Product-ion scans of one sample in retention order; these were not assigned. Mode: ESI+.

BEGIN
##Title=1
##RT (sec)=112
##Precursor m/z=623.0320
           peak_mz Relative intensity
=====================================
          269.9225                  5
          287.9345                  5
          289.9308                  8
          290.9144                  5
          291.9249                  4
          329.9481                  4
          331.9431                 15
          351.9504                  9
          353.9479                  5
          373.9566                  5
          393.9631                 24
          395.9592                  5
          413.9704                 16
          415.9658                 13
          455.9830                 22
          457.9779                  7
          475.9897                 25
          477.9856                 38
          540.0039                100
          541.0073                 10
          558.0153                 34
          623.0316                 84
END

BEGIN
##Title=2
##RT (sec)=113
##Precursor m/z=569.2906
           peak_mz Relative intensity
=====================================
           70.0299                  7
           86.0293                  9
          115.0576                  8
          127.0598                 33
          130.9744                  6
          132.0393                 25
          143.0569                 25
          155.0574                 55
          171.0546                 37
          183.1295                 11
          189.0677                  7
          214.1093                  6
          245.0969                100
          250.1374                  8
          268.1503                  6
          301.1380                  6
          302.1224                 26
          303.1219                  6
          325.1766                 15
          333.0459                  8
          335.0833                  9
          569.2900                 29
END

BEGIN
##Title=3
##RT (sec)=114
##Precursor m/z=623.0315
           peak_mz Relative intensity
=====================================
          269.9229                  5
          287.9342                  5
          289.9305                  7
          290.9149                  5
          291.9251                  4
          331.9439                 12
          333.9382                  5
          351.9500                  9
          353.9452                  5
          373.9544                  4
          393.9637                 25
          395.9586                  4
          413.9700                 15
          415.9666                 13
          455.9822                 20
          457.9795                  6
          475.9892                 24
          477.9843                 37
          540.0036                100
          541.0065                  9
          558.0150                 34
          623.0313                 85
END

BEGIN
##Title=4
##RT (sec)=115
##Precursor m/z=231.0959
           peak_mz Relative intensity
=====================================
           70.0298                  9
          106.9795                  4
          118.0367                  7
          122.9965                  6
          124.9913                  6
          125.0441                 31
          130.0381                 18
          134.9966                  7
          136.9924                  5
          143.0476                 51
          144.0540                 10
          146.0352                 11
          153.0780                  7
          154.0415                 11
          156.0563                 16
          157.0650                 13
          158.0727                100
          159.0757                  4
          167.0501                  6
          168.0583                 33
          169.0649                  5
          181.0750                 26
END

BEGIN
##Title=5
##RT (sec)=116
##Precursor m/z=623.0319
           peak_mz Relative intensity
=====================================
          125.9645                  5
          269.9240                  5
          287.9357                  5
          289.9308                  9
          290.9146                  5
          291.9253                  4
          331.9427                 13
          333.9395                  5
          351.9515                  9
          353.9468                  5
          373.9563                  5
          393.9635                 24
          413.9706                 16
          415.9661                 16
          455.9823                 20
          457.9782                  6
          475.9897                 23
          477.9854                 39
          540.0035                100
          541.0067                 10
          558.0144                 34
          623.0320                 85
END

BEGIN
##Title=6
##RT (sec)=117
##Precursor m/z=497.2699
           peak_mz Relative intensity
=====================================
           70.0309                 27
          127.0593                 71
          130.0366                 16
          132.0385                  9
          155.0574                100
          156.0598                  9
          176.9851                  8
          183.1275                 35
          187.0876                 15
          197.1081                 10
          211.1257                 15
          212.0838                  9
          212.1237                  9
          229.1008                 53
          230.0975                 33
          231.1036                 10
          244.1140                 10
          269.1470                  8
          286.1243                 17
          311.1601                  8
          409.2019                 15
          497.2748                 11
END

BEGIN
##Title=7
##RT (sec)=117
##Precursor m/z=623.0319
           peak_mz Relative intensity
=====================================
          269.9223                  5
          287.9347                  5
          289.9307                  8
          290.9148                  5
          291.9263                  5
          329.9490                  4
          331.9436                 14
          351.9505                 11
          353.9450                  5
          373.9559                  5
          393.9633                 25
          395.9586                  4
          413.9713                 17
          415.9658                 16
          455.9825                 21
          457.9784                  7
          475.9896                 25
          477.9856                 39
          540.0042                100
          541.0053                  8
          558.0156                 33
          623.0316                 85
END

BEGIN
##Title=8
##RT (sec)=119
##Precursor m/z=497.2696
           peak_mz Relative intensity
=====================================
           70.0294                 23
           86.0637                  9
          127.0600                 49
          132.0397                 12
          155.0577                100
          156.0604                 11
          169.1105                 11
          171.0903                  6
          179.0589                  6
          183.1282                 30
          187.0872                 14
          211.1253                  8
          213.0695                 12
          229.1013                 37
          230.0967                 40
          244.1135                 12
          254.1357                  5
          257.1087                  6
          268.1498                 14
          286.1248                 18
          409.2009                  5
          497.2715                 10
END

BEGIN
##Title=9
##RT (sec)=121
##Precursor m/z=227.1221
           peak_mz Relative intensity
=====================================
           68.0140                 17
           72.0092                 19
           86.0270                 76
           86.0641                 18
           92.9886                 21
          114.0267                 38
          114.0623                 34
          122.9959                 15
          124.9916                 10
          125.0439                 81
          130.9758                 12
          134.9980                 17
          136.0853                 49
          136.9929                 11
          143.0550                 13
          153.0787                 28
          153.1142                 17
          169.0389                 11
          170.0461                 41
          181.0759                 43
          199.1244                 35
          227.1214                100
END

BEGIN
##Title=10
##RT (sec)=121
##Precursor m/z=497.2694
           peak_mz Relative intensity
=====================================
           70.0308                 23
          127.0597                 81
          132.0394                 24
          136.0493                  9
          155.0571                100
          169.1109                 15
          171.0557                 10
          181.0773                 10
          183.1279                 41
          184.1312                  9
          187.0894                 11
          211.1271                 14
          212.0825                  8
          229.1008                 61
          230.0977                 49
          231.1025                  8
          244.1142                  8
          254.1315                  9
          268.1516                  9
          286.1253                 18
          409.2008                 11
          497.2674                  9
END

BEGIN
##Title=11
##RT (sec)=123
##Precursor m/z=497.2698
           peak_mz Relative intensity
=====================================
           70.0303                 19
          127.0601                 85
          129.0781                  8
          132.0400                 18
          133.0337                  7
          155.0571                100
          156.0605                 11
          169.0758                  6
          169.1113                  7
          181.0777                  9
          183.1285                 34
          184.1315                  7
          187.0882                  9
          189.0692                  7
          197.1088                  7
          203.0856                  6
          227.1201                 11
          229.1023                 50
          230.0965                 51
          231.1000                 11
          244.1124                 12
          286.1271                 22
END

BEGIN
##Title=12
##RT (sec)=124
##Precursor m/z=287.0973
           peak_mz Relative intensity
=====================================
           70.0307                 15
           84.0478                  8
           86.0641                 11
           93.0125                  6
          110.0414                 37
          112.0538                  6
          120.0527                 23
          122.0423                 11
          125.0428                  6
          129.0739                 12
          130.0369                  6
          130.9748                 11
          134.9683                  7
          143.0938                  5
          148.9872                  6
          158.0721                  7
          167.0669                  5
          183.0402                 17
          195.0664                  7
          227.1224                 19
          235.1032                  5
          287.0960                100
END

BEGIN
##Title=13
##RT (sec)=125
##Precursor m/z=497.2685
           peak_mz Relative intensity
=====================================
           70.0299                 17
           86.0641                 11
          127.0602                 85
          129.0750                 11
          132.0389                 26
          143.0920                  8
          155.0576                100
          169.1113                 13
          171.0530                  9
          181.0767                  8
          183.1281                 41
          187.0876                 13
          197.1085                  8
          212.0858                  8
          213.0704                  8
          229.1023                 50
          230.0958                 58
          231.1004                  9
          244.1144                  9
          286.1275                 21
          409.2031                  9
          497.2719                  8
END

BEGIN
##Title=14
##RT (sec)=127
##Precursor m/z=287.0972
           peak_mz Relative intensity
=====================================
           70.0296                  7
           84.0468                  6
           95.0305                  4
          110.0417                 29
          112.0580                  7
          120.0532                 12
          122.0438                 10
          127.0612                  3
          129.0777                  6
          130.9738                  4
          148.9861                 10
          167.0009                  5
          167.0679                  6
          169.0794                  3
          178.0378                  4
          183.0409                 29
          185.0816                  7
          195.0669                  5
          215.0968                  4
          227.1220                 16
          228.1240                  3
          287.0966                100
END

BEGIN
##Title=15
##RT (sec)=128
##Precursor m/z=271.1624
           peak_mz Relative intensity
=====================================
           70.0300                 53
           86.0641                 71
          111.9985                 34
          116.0424                 20
          120.0530                 14
          127.0600                 98
          130.0703                 16
          130.9746                 24
          142.0717                 13
          148.9882                 27
          152.0585                 15
          155.0579                 94
          158.0692                 29
          167.0002                 19
          169.1111                 51
          175.0963                100
          176.9853                 12
          186.1024                 11
          197.1074                 12
          211.1266                 25
          227.1228                 25
          257.1462                 16
END

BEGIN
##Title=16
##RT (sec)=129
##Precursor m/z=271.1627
           peak_mz Relative intensity
=====================================
           70.0299                 47
           84.0468                  9
           86.0639                 56
          111.9997                 21
          116.0416                 17
          127.0600                100
          129.0761                  9
          130.0709                  9
          130.9750                 22
          142.0720                 13
          148.9878                 24
          155.0590                 62
          156.0602                 10
          158.0684                 26
          167.0003                 12
          169.1113                 39
          175.0976                 76
          186.1030                 10
          197.1090                 10
          211.1257                 28
          227.1224                 14
          257.1450                 12
END

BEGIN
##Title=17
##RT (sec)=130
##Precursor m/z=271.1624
           peak_mz Relative intensity
=====================================
           70.0297                 69
           86.0641                 86
          110.0423                 15
          112.0573                 15
          116.0419                 29
          120.0520                 15
          127.0597                100
          129.0757                 15
          130.0705                 19
          130.9746                 36
          142.0710                 15
          148.9870                 34
          155.0578                 72
          158.0698                 18
          166.9997                 19
          169.1100                 20
          175.0981                 92
          197.1081                 14
          211.1258                 33
          215.0943                 13
          227.1224                 23
          257.1467                 16
END

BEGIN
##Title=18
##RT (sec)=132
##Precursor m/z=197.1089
           peak_mz Relative intensity
=====================================
           70.0304                 44
           72.0457                 11
           98.0282                 38
           98.9449                 26
          100.0458                 15
          111.9985                 12
          112.9616                  9
          116.9576                 16
          124.0851                 38
          124.9920                 11
          130.9758                 43
          132.9321                 28
          134.9713                  9
          141.1126                 12
          148.9879                 30
          150.9454                 16
          153.0417                 28
          154.0506                100
          155.9483                  9
          166.9988                 12
          169.1112                 20
          197.1083                 32
END

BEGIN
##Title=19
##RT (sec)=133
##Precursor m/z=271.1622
           peak_mz Relative intensity
=====================================
           70.0295                 36
           86.0638                 57
          110.0418                 24
          111.9993                 15
          112.0591                 21
          115.0579                  9
          116.0426                 23
          120.0542                 11
          127.0599                100
          129.0756                 16
          130.9745                 46
          142.0712                 13
          148.9877                 31
          155.0571                 65
          167.0010                 17
          169.1111                 34
          175.0973                 92
          198.0663                 10
          211.1256                 32
          227.1239                 16
          254.1445                  9
          257.1461                 10
END

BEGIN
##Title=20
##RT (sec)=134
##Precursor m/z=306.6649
           peak_mz Relative intensity
=====================================
           70.0300                 26
           84.0476                 10
           86.0273                 33
           86.0639                 17
           98.0655                 17
          110.0416                 17
          112.0574                 17
          115.0576                  9
          127.0604                 24
          129.0748                 18
          132.0391                100
          155.0567                 23
          185.0826                  9
          195.1293                 14
          197.0836                 10
          227.1325                 46
          231.1395                 14
          237.1195                 12
          254.1438                 10
          283.1753                 12
          294.1466                 16
          299.2068                 10
END

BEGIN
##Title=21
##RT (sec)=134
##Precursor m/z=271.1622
           peak_mz Relative intensity
=====================================
           70.0303                 39
           84.0470                 12
           86.0641                 74
          111.9985                 10
          112.0571                 18
          116.0430                 21
          120.0529                 17
          127.0596                 89
          129.0760                 18
          130.9745                 28
          142.0712                 11
          143.0917                 20
          148.9874                 28
          155.0574                 87
          158.0699                 17
          166.9994                 14
          169.1114                 45
          175.0972                100
          197.1095                 11
          211.1265                 32
          227.1225                 12
          257.1459                 26
END

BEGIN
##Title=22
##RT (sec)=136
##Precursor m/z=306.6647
           peak_mz Relative intensity
=====================================
           70.0299                 30
           84.0481                 27
           86.0272                 29
           86.0632                 16
           98.0649                 16
          110.0418                 35
          120.0540                 23
          127.0592                 28
          129.0746                 36
          132.0390                100
          136.9922                 11
          139.0602                 11
          155.0566                 30
          156.0543                 14
          175.0970                 11
          185.0820                 10
          195.1279                 15
          197.0825                 10
          227.1337                 42
          254.1458                 11
          283.1774                 11
          294.1439                 10
END

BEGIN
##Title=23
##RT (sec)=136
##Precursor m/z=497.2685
           peak_mz Relative intensity
=====================================
           70.0299                 18
           86.0273                  8
          115.0579                 11
          127.0595                 48
          129.0762                 14
          132.0390                  8
          133.0343                  8
          143.0554                  8
          155.0576                 68
          156.0600                  8
          158.0728                 14
          169.1109                 10
          171.0542                 12
          181.0758                  6
          197.1093                  6
          213.0674                 19
          214.0693                  9
          226.1015                  8
          230.0964                100
          231.0979                 24
          240.1543                  6
          497.2692                  7
END

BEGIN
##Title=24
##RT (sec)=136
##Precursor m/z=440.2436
           peak_mz Relative intensity
=====================================
           70.0297                 74
           84.0479                 23
           86.0274                 26
          110.0424                 29
          115.0582                 52
          120.0523                 25
          127.0595                 95
          129.0755                 67
          136.0503                 38
          143.0575                 25
          155.0580                100
          169.1099                 44
          171.0542                 40
          183.1273                 23
          187.0875                 52
          196.0406                 23
          197.1076                 29
          211.1257                 23
          212.0836                 47
          226.1008                 31
          233.1112                 30
          244.1124                 38
END

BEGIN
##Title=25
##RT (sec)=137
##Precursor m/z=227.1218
           peak_mz Relative intensity
=====================================
           68.0135                  3
           70.0298                  9
           84.0115                  3
           84.0475                  9
           86.0271                  5
           86.0638                  8
           98.0301                  2
          124.0851                  3
          125.0437                 53
          129.0759                  3
          130.9752                  3
          134.9977                  2
          137.0818                  5
          143.0484                  5
          149.0825                  3
          153.0774                 12
          153.1141                  6
          158.0729                  5
          181.0760                100
          181.1119                  3
          182.0788                  5
          227.1216                  3
END

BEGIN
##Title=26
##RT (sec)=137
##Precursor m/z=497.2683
           peak_mz Relative intensity
=====================================
           70.0298                 17
           86.0642                  8
          115.0577                  7
          127.0597                 57
          128.0621                  6
          129.0753                 10
          132.0384                  6
          133.0346                 10
          143.0565                  6
          143.0928                  6
          155.0578                 76
          156.0599                 10
          169.1109                  8
          171.0536                 12
          181.0777                  5
          212.0873                  5
          213.0687                 17
          226.1024                  7
          230.0963                100
          231.0989                 18
          244.1134                  6
          283.1294                  5
END

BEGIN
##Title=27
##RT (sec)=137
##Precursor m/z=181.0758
           peak_mz Relative intensity
=====================================
           70.0294                 19
           84.0105                 11
           98.0290                  8
           98.9451                 20
          115.0264                  6
          116.9557                 13
          125.0434                 91
          135.0647                  8
          153.0796                 12
          153.1175                 11
          179.0604                  6
          181.0761                100
END

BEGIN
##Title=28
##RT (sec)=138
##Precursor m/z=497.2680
           peak_mz Relative intensity
=====================================
           70.0297                 33
           84.0476                  8
           86.0273                 10
           86.0632                  8
          110.0419                  9
          115.0585                 15
          127.0597                 79
          129.0756                 17
          132.0386                 12
          133.0355                  7
          143.0553                  9
          155.0578                 89
          156.0593                 12
          169.1114                 12
          171.0540                 20
          187.0855                  8
          189.0663                 10
          213.0686                 16
          226.1015                  9
          230.0960                100
          231.0994                 17
          283.1296                  7
END

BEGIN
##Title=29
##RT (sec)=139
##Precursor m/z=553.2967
           peak_mz Relative intensity
=====================================
           70.0295                 16
           86.0271                  8
          115.0581                  9
          127.0596                 68
          129.0759                 18
          132.0391                 19
          143.0560                  7
          155.0578                100
          156.0598                 10
          171.0542                 15
          183.1294                  9
          189.0663                 13
          212.0836                  8
          226.1000                  7
          229.1012                 82
          230.1028                 13
          250.1397                  9
          286.1265                 28
          287.0970                 98
          288.1004                 10
          325.1754                 11
          553.2972                 18
END

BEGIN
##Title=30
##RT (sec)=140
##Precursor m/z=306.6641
           peak_mz Relative intensity
=====================================
           70.0296                 49
           84.0474                 31
           86.0270                 40
           86.0644                 30
           98.0657                 21
          110.0421                 41
          112.0571                 27
          113.0422                 15
          120.0533                 27
          127.0599                 35
          128.0443                 24
          129.0750                 60
          132.0398                100
          136.0499                 22
          143.0940                 19
          155.0583                 34
          156.0535                 23
          171.0538                 16
          195.1293                 16
          227.1333                 55
          237.1166                 16
          294.1421                 16
END

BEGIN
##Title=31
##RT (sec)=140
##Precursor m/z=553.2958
           peak_mz Relative intensity
=====================================
           70.0298                 18
          127.0598                 59
          129.0757                 14
          132.0391                 17
          143.0572                  6
          143.0925                  7
          155.0577                100
          156.0606                  8
          171.0542                 11
          183.1276                  7
          189.0661                 11
          212.0843                  8
          226.1002                  7
          229.1010                 79
          230.1041                 12
          244.1121                  7
          250.1395                 12
          268.1510                  7
          286.1260                 30
          287.0981                  9
          325.1757                 10
          553.2946                 16
END

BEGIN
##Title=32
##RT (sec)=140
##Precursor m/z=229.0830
           peak_mz Relative intensity
=====================================
           70.0301                  6
           84.0112                  2
           84.0480                  4
          124.9916                  2
          125.0436                 50
          126.0464                  3
          130.0384                  3
          143.0480                  7
          153.0781                 10
          158.0729                 12
          168.0579                  4
          181.0760                100
          182.0790                  7
          183.0711                 22
END

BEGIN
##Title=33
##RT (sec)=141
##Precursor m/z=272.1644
           peak_mz Relative intensity
=====================================
           70.0298                 15
           72.0459                  5
           84.0477                 23
           86.0634                 13
          110.0416                  5
          116.0420                 35
          129.0755                100
          130.0789                  6
          139.0616                  5
          156.0557                  5
          181.0771                  5
          181.1121                  4
          183.1276                  5
          184.0560                 10
          198.1038                  6
          202.0680                  8
          210.1407                 10
          216.1164                 19
          249.1444                  4
          256.1498                 11
          267.1577                 13
          270.1689                  4
END

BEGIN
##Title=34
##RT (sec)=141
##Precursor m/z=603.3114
           peak_mz Relative intensity
=====================================
           70.0298                  5
          127.0599                  7
          129.0757                  5
          130.0231                  4
          136.0500                  9
          147.0519                 16
          155.0583                  5
          169.1116                 14
          171.0548                  5
          189.0669                  4
          197.1089                 20
          198.1114                  3
          227.0860                  7
          233.1128                  6
          244.1136                100
          245.1161                 15
          261.1089                  5
          360.1823                  5
          407.1853                 11
          408.1888                  3
          504.2406                  6
          603.3134                 20
END

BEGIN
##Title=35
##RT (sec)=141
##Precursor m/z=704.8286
           peak_mz Relative intensity
=====================================
           70.0293                 12
          127.0599                 56
          155.0574                 88
          169.0758                 13
          171.0542                 16
          187.0495                 12
          189.0654                 17
          208.0908                 13
          226.1023                 44
          229.1020                 53
          242.0993                 13
          244.1130                 35
          255.1295                 20
          283.1270                 36
          286.1256                 26
          301.1370                 22
          451.2215                 14
          533.2703                 12
          563.7576                 22
          592.2662                 12
          702.3552                 12
          704.8273                100
END

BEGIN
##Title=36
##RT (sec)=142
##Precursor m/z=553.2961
           peak_mz Relative intensity
=====================================
           70.0301                 16
          115.0581                  6
          127.0594                 64
          128.0629                  6
          129.0753                 10
          132.0390                 14
          143.0572                  6
          155.0578                100
          156.0602                 11
          171.0544                 12
          183.1284                 11
          189.0661                  7
          212.0849                  7
          229.1013                 81
          230.1035                 12
          250.1398                 12
          268.1513                  6
          286.1263                 31
          287.1295                  6
          325.1763                 10
          422.2312                  5
          553.2953                 17
END

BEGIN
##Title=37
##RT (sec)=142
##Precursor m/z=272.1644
           peak_mz Relative intensity
=====================================
           70.0299                 17
           72.0456                  5
           84.0475                 25
           86.0640                 12
          110.0420                  5
          116.0420                 33
          129.0755                100
          130.0789                  5
          152.1195                  4
          156.0562                  5
          159.0688                  4
          181.0761                  5
          184.0548                 13
          197.1443                  5
          198.1039                  5
          199.0896                  4
          202.0664                 10
          210.1416                 13
          216.1156                 21
          249.1442                  5
          256.1514                  9
          267.1552                 12
END

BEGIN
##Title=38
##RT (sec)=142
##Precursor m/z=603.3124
           peak_mz Relative intensity
=====================================
           70.0300                  5
          127.0596                  4
          130.0231                  3
          136.0498                 10
          147.0514                 17
          155.0577                  5
          169.1112                 14
          171.0543                  4
          189.0659                  3
          197.1088                 20
          198.1107                  3
          227.0854                  6
          233.1112                  8
          244.1132                100
          245.1165                 15
          261.1093                  6
          342.1696                  3
          360.1838                  4
          407.1842                  9
          408.1890                  3
          504.2398                  5
          603.3129                 20
END

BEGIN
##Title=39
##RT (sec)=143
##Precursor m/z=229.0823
           peak_mz Relative intensity
=====================================
           70.0301                  3
           84.0471                  4
          115.0259                  7
          125.0435                 27
          130.0386                  3
          142.0399                  6
          143.0471                  6
          146.0355                  3
          153.0780                  5
          158.0726                  6
          168.0525                  3
          181.0760                 52
          182.0779                  4
          183.0706                100
          184.0740                  9
          229.0797                  5
END

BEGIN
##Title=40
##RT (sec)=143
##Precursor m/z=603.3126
           peak_mz Relative intensity
=====================================
           70.0297                  7
          127.0597                  3
          129.0749                  3
          130.0232                  4
          136.0498                 11
          147.0519                 20
          155.0573                  4
          169.1110                 15
          171.0547                  4
          189.0669                  3
          197.1089                 19
          198.1112                  3
          227.0859                  6
          233.1120                  9
          244.1134                100
          245.1160                 16
          261.1080                  6
          342.1719                  3
          360.1821                  5
          407.1849                  9
          504.2429                  5
          603.3123                 19
END

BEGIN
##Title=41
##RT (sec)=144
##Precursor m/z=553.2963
           peak_mz Relative intensity
=====================================
           70.0299                 14
           86.0644                  6
          115.0581                  7
          127.0596                 63
          128.0634                  5
          129.0755                  8
          132.0390                 14
          155.0579                100
          156.0610                  9
          171.0546                 12
          183.1285                 12
          189.0662                  6
          212.0842                  6
          212.1214                  6
          229.1011                 87
          230.1044                 13
          250.1393                 10
          268.1512                  6
          286.1264                 31
          325.1758                 10
          422.2325                  7
          553.2963                 17
END

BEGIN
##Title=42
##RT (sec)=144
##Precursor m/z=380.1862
           peak_mz Relative intensity
=====================================
           70.0297                 33
           84.0109                 18
           84.0474                 14
           86.0635                 12
          110.0414                 12
          115.0582                 13
          120.0531                 19
          127.0596                 18
          129.0755                 28
          130.0229                 68
          147.0519                 27
          155.0580                 17
          183.1034                 12
          183.1281                 14
          213.0697                 16
          227.0953                 13
          244.1501                 22
          255.0926                 18
          272.1214                100
          273.1244                 13
          315.1665                 63
          375.1727                 38
END

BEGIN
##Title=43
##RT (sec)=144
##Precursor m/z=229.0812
           peak_mz Relative intensity
=====================================
           70.0304                  3
          115.0257                  7
          125.0436                 17
          142.0401                  7
          153.0775                  3
          168.0463                  4
          181.0760                 35
          182.0640                  2
          182.0776                  2
          183.0706                100
          184.0741                  9
          229.0794                  5
END

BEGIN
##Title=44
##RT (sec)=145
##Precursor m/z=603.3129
           peak_mz Relative intensity
=====================================
           70.0296                  7
          127.0598                  4
          130.0231                  3
          136.0499                 10
          147.0520                 17
          155.0579                  4
          169.1111                 13
          171.0543                  3
          197.1087                 19
          198.1100                  3
          227.0856                  6
          233.1117                  8
          244.1134                100
          245.1165                 15
          261.1083                  6
          342.1714                  2
          360.1826                  4
          407.1853                  9
          408.1886                  2
          504.2410                  5
          603.3127                 18
END

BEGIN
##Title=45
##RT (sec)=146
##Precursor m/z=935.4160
           peak_mz Relative intensity
=====================================
          101.0404                  8
          203.0833                 31
          213.0683                 14
          269.1098                 32
          274.1253                 14
          284.1116                 34
          286.1259                  6
          287.1215                 29
          422.1962                 10
          447.1804                  7
          450.1931                 19
          451.1978                  6
          468.2032                  7
          486.2147                100
          487.2168                 22
          649.2814                 18
          705.3170                 10
          715.3055                 13
          716.3029                  8
          733.3168                 52
          734.3224                 19
          935.4181                 40
END

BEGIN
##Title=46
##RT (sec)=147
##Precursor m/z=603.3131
           peak_mz Relative intensity
=====================================
           70.0299                  6
          127.0597                  3
          130.0235                  4
          136.0499                 10
          147.0521                 18
          155.0579                  3
          169.1113                 15
          171.0542                  2
          197.1087                 20
          198.1117                  3
          227.0856                  6
          233.1121                  8
          244.1133                100
          245.1166                 15
          261.1089                  6
          342.1711                  2
          360.1828                  4
          407.1854                  9
          408.1896                  2
          504.2420                  5
          603.3121                 17
END

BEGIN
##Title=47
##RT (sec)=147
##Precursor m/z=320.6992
           peak_mz Relative intensity
=====================================
           70.0299                 22
           72.0457                 32
           86.0638                 41
          115.0579                  6
          116.0422                 13
          127.0596                 70
          142.0725                  7
          152.0577                  6
          155.0578                100
          156.0605                  9
          158.0686                 16
          169.1115                 48
          175.0970                 81
          185.1439                 38
          197.1095                 15
          198.0685                  9
          215.0950                 13
          226.1375                 14
          254.1345                 13
          257.1459                 18
          274.1742                 13
          314.1696                  7
END

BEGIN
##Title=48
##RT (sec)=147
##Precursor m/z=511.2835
           peak_mz Relative intensity
=====================================
           70.0299                 14
           86.0274                  7
           86.0638                  7
          115.0581                  9
          120.0535                  6
          127.0596                 64
          129.0750                 10
          143.0567                  8
          155.0577                100
          156.0606                 11
          171.0538                 10
          183.1279                 10
          187.0871                 43
          188.0885                  5
          212.0838                  6
          226.1019                  6
          240.1541                  6
          244.1131                 30
          250.1399                 13
          268.1515                  7
          325.1762                 11
          511.2842                 12
END

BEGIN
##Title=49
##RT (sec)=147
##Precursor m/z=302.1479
           peak_mz Relative intensity
=====================================
           70.0298                 95
           72.0460                 19
           84.0119                 33
           84.0481                 23
           86.0635                 18
           98.0286                  9
          110.0421                 33
          120.0532                 15
          126.0286                 10
          127.0607                 10
          129.0760                 37
          130.0233                 63
          136.0499                100
          137.0498                 16
          147.0525                 42
          169.1114                 71
          170.1150                 12
          197.1086                 76
          227.0859                 23
          233.1114                 76
          244.1131                 40
          261.1074                 22
END

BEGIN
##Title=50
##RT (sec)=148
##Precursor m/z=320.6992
           peak_mz Relative intensity
=====================================
           70.0299                 27
           72.0456                 39
           86.0639                 45
          112.0579                  6
          116.0421                 13
          127.0596                 80
          130.0708                  7
          142.0723                  8
          155.0578                100
          156.0608                  7
          158.0690                 19
          169.1113                 45
          175.0971                 79
          185.1441                 40
          197.1085                 14
          198.0678                  8
          215.0958                 11
          226.1382                 13
          254.1347                 11
          257.1457                 16
          274.1729                 11
          314.1705                  7
END

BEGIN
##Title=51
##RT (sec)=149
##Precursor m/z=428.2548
           peak_mz Relative intensity
=====================================
           70.0297                 65
           72.0458                 23
           84.0479                 30
           86.0277                 46
           86.0638                 94
          110.0424                 33
          115.0589                 49
          120.0520                 45
          127.0595                100
          129.0753                 71
          132.0398                 26
          143.0560                 39
          143.0925                 25
          155.0580                 88
          171.0540                 52
          175.0974                 47
          183.1281                 24
          185.1453                 25
          199.1610                 65
          226.0998                 20
          227.1583                 19
          428.2549                 70
END

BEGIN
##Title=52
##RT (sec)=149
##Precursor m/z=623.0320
           peak_mz Relative intensity
=====================================
          127.0600                  6
          155.0575                  9
          171.0547                  6
          189.0664                  5
          229.1020                  5
          269.9226                  5
          289.9302                  6
          290.9152                  4
          329.9476                  4
          331.9427                 13
          351.9503                  9
          393.9633                 22
          413.9707                 13
          415.9659                 13
          455.9836                 19
          457.9784                  7
          475.9894                 24
          477.9856                 38
          540.0037                100
          541.0082                  9
          558.0153                 35
          623.0316                 88
END

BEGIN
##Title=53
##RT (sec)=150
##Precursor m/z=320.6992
           peak_mz Relative intensity
=====================================
           70.0298                 29
           72.0461                 38
           86.0639                 48
          112.0580                  7
          116.0423                 13
          127.0598                 75
          130.0716                  7
          142.0722                  6
          155.0578                100
          156.0598                  7
          158.0689                 18
          169.1116                 45
          175.0972                 74
          185.1444                 34
          197.1089                 15
          198.0678                 10
          215.0959                 13
          226.1382                 12
          254.1360                 11
          257.1464                 15
          274.1743                 11
          295.1280                  7
END

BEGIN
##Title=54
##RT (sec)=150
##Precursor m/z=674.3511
           peak_mz Relative intensity
=====================================
           70.0299                  3
          143.0926                  3
          147.0517                 10
          171.0903                  2
          227.0857                  4
          233.1120                 14
          244.1134                100
          245.1163                 14
          261.1087                  8
          268.1512                  5
          407.1856                  5
          504.2416                 19
          505.2461                  6
END

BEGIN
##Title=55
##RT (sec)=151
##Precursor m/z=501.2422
           peak_mz Relative intensity
=====================================
           70.0295                 16
           86.0270                  8
           86.0640                  8
           99.0245                  5
          115.0580                  7
          120.0528                  7
          127.0596                 16
          129.0756                 14
          130.0231                 11
          132.0397                 10
          143.0563                  7
          143.0930                  6
          147.0519                 45
          155.0578                 20
          159.0672                  6
          171.0543                 19
          187.0659                 14
          226.1014                  6
          227.0854                 13
          230.1116                  9
          244.1132                100
          245.1155                 16
END

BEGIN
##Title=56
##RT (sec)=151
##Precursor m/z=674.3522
           peak_mz Relative intensity
=====================================
           70.0298                  3
          143.0927                  2
          147.0520                 12
          171.0910                  3
          227.0855                  4
          233.1119                 14
          234.1152                  2
          244.1134                100
          245.1163                 13
          261.1087                  8
          268.1513                  5
          407.1853                  4
          504.2420                 17
          505.2452                  6
END

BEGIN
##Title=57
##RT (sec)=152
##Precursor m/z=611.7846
           peak_mz Relative intensity
=====================================
           70.0296                 27
           86.0274                 34
           86.0635                 36
          116.0417                 38
          120.0534                 41
          127.0599                 67
          129.0755                 37
          132.0392                 26
          143.0566                 23
          143.0924                 21
          155.0580                100
          171.0540                 70
          171.0910                 30
          177.0802                 40
          189.0669                 46
          229.1018                 59
          244.1127                 30
          270.1311                 55
          286.1274                 58
          465.2404                 22
          513.7419                 45
          514.2471                 20
END

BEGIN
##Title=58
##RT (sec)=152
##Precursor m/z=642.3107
           peak_mz Relative intensity
=====================================
           70.0298                 11
           86.0638                 11
          120.0530                  7
          127.0595                 12
          129.0755                  9
          132.0384                  7
          155.0575                 22
          166.0648                  9
          167.0592                 12
          171.0548                 15
          184.0869                 17
          189.0662                 12
          212.0848                100
          213.0843                 14
          226.1013                  7
          230.0966                 13
          244.1132                 14
          304.1209                 10
          310.1288                 10
          327.1549                 60
          328.1570                 12
          423.1998                  7
END

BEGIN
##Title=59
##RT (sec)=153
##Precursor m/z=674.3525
           peak_mz Relative intensity
=====================================
           70.0297                  4
          143.0929                  3
          147.0519                 13
          171.0907                  3
          227.0857                  4
          233.1117                 14
          234.1152                  2
          244.1133                100
          245.1163                 14
          261.1088                  8
          268.1515                  5
          407.1854                  4
          504.2415                 15
          505.2444                  5
END

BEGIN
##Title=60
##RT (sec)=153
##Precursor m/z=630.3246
           peak_mz Relative intensity
=====================================
          129.0754                  8
          147.0517                 19
          169.1113                 16
          183.1282                 15
          197.1088                 26
          211.1256                 18
          217.1005                 43
          244.1134                100
          245.1158                 17
          294.1692                 11
          310.2012                 10
          312.1804                 30
          318.1546                 21
          369.1836                  8
          387.1949                  8
          391.1898                 11
          393.2425                  8
          411.2534                 36
          412.2560                 10
          627.3709                 23
          628.3734                 10
          630.3245                 23
END

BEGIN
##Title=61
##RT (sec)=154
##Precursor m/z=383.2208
           peak_mz Relative intensity
=====================================
           70.0297                 15
           86.0639                  7
          110.0416                  3
          116.0421                  9
          120.0529                  5
          127.0597                100
          128.0625                  6
          129.0750                  5
          155.0575                100
          156.0602                  8
          169.1123                  2
          183.1289                  3
          215.1196                  3
          240.1544                  5
          268.1512                  4
END

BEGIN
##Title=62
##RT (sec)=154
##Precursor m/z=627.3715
           peak_mz Relative intensity
=====================================
           70.0300                 10
          129.0755                  9
          147.0517                 18
          169.1113                 17
          183.1282                 16
          197.1088                 32
          211.1255                 21
          217.1004                 52
          240.1181                  9
          244.1135                100
          245.1154                 13
          294.1689                 13
          310.2005                 11
          312.1802                 34
          318.1546                 26
          369.1835                 10
          391.1906                  9
          393.2419                  9
          411.2540                 39
          412.2572                 12
          528.2997                  8
          627.3706                 27
END

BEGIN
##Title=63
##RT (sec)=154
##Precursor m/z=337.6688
           peak_mz Relative intensity
=====================================
           70.0300                 42
           72.0462                 24
           84.0114                  8
           84.0481                 12
           86.0640                  6
          110.0424                  7
          116.0418                  6
          120.0529                 12
          127.0600                 10
          129.0756                 27
          130.0230                 31
          136.0502                 36
          143.0932                 83
          147.0518                 57
          148.0558                  7
          155.0584                 13
          171.0907                 10
          227.0861                 21
          233.1113                 49
          244.1132                100
          245.1144                 11
          261.1085                 14
END

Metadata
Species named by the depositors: Skin microbe isolates
Instrument: impact HD
Medium: TSB
Extract: SPE HLB, 100% MeOH elution
Setting: human skin isolate
Material: culture extract of skin isolate
Data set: Human Skin Microbiome Isolates
Accession: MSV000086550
